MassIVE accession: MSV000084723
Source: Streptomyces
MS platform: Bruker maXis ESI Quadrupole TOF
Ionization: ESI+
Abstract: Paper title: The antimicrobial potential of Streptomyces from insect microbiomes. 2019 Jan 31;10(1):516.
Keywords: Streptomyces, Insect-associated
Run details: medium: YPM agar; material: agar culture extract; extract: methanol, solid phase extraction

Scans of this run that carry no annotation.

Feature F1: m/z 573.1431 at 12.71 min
147.0673;9
207.0338;5
216.9424;6
223.0640;8
237.0801;18
238.0822;5
239.0767;7
266.9984;9
267.9994;12
268.9958;9
281.0519;18
282.0516;15
283.0485;9
343.0164;5
355.0696;11
356.0695;7
357.0682;9
573.1458;100

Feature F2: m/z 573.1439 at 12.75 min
147.0674;3
207.0332;4
223.0644;4
237.0800;14
238.0808;7
239.0781;3
266.9994;7
267.9999;4
268.9961;5
281.0509;13
282.0515;7
283.0487;8
284.0495;2
301.2114;7
355.0685;6
356.0695;5
357.0671;5
573.1456;100

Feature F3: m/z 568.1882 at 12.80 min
147.0687;13
207.0331;25
223.0645;24
237.0800;76
238.0809;16
266.9995;40
268.0002;10
268.9974;7
281.0511;100
282.0525;26
283.0492;15
299.0619;8
326.9651;11
341.0172;13
355.0693;55
356.0709;14
357.0677;8
415.0369;9

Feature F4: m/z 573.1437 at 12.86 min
158.9660;11
174.9532;5
190.9448;7
237.0807;14
238.0800;5
266.9981;14
281.0514;14
282.0511;7
283.0508;16
301.2111;49
355.0759;9
356.0724;6
357.0663;8
573.1449;100

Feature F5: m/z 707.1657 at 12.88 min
207.0337;2
223.0645;3
224.0656;1
266.9995;5
267.9996;2
268.9975;1
281.0513;5
282.0521;2
283.0494;2
341.0177;5
342.0177;3
343.0157;3
355.0698;9
356.0703;6
357.0677;5
358.0673;1
429.0878;1
707.1686;100

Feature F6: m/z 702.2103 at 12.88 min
147.0681;6
207.0335;17
223.0647;28
266.9993;40
267.9995;7
281.0514;40
282.0520;9
283.0485;5
297.0825;5
341.0178;55
342.0180;13
343.0161;8
355.0699;100
356.0702;24
357.0676;15
359.0277;6
371.1013;7
429.0884;13

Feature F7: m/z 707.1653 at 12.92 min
207.0334;4
223.0643;5
224.0649;1
266.9998;6
268.0001;3
268.9971;2
281.0510;6
282.0515;4
283.0491;2
341.0175;8
342.0175;6
343.0156;4
355.0696;11
356.0699;8
357.0675;7
358.0681;2
429.0883;1
707.1677;100

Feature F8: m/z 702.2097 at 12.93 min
147.0682;6
207.0334;17
223.0644;31
224.0656;5
266.9993;38
267.9993;9
281.0511;44
282.0518;11
299.0614;7
341.0174;53
342.0175;15
343.0157;9
355.0695;100
356.0699;25
357.0677;15
359.0279;6
371.1013;8
429.0876;13

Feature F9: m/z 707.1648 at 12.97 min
207.0341;6
209.0298;3
223.0640;6
266.9993;8
268.0002;4
268.9984;3
281.0508;9
282.0522;6
283.0471;4
341.0175;10
342.0182;10
343.0142;5
355.0703;17
356.0698;13
357.0674;12
429.0858;3
430.0872;2
707.1674;100

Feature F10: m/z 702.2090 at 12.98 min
147.0682;10
149.0470;13
207.0330;22
223.0650;38
266.9988;44
267.9991;10
281.0515;73
282.0516;13
297.0831;9
341.0174;58
342.0182;16
343.0175;14
355.0693;100
356.0699;34
357.0677;17
371.1012;11
425.2025;9
429.0888;18

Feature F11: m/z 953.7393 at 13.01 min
226.9528;5
298.3003;4
311.3146;2
315.2260;4
445.3358;2
449.2877;2
529.4305;2
953.7448;100

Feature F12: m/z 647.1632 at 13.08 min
207.0334;2
223.0642;2
237.0799;10
238.0808;4
239.0774;3
266.9995;7
268.0000;3
268.9974;3
281.0515;6
282.0519;3
283.0493;3
341.0176;4
342.0182;3
343.0154;3
355.0696;11
356.0703;8
357.0675;7
647.1649;100
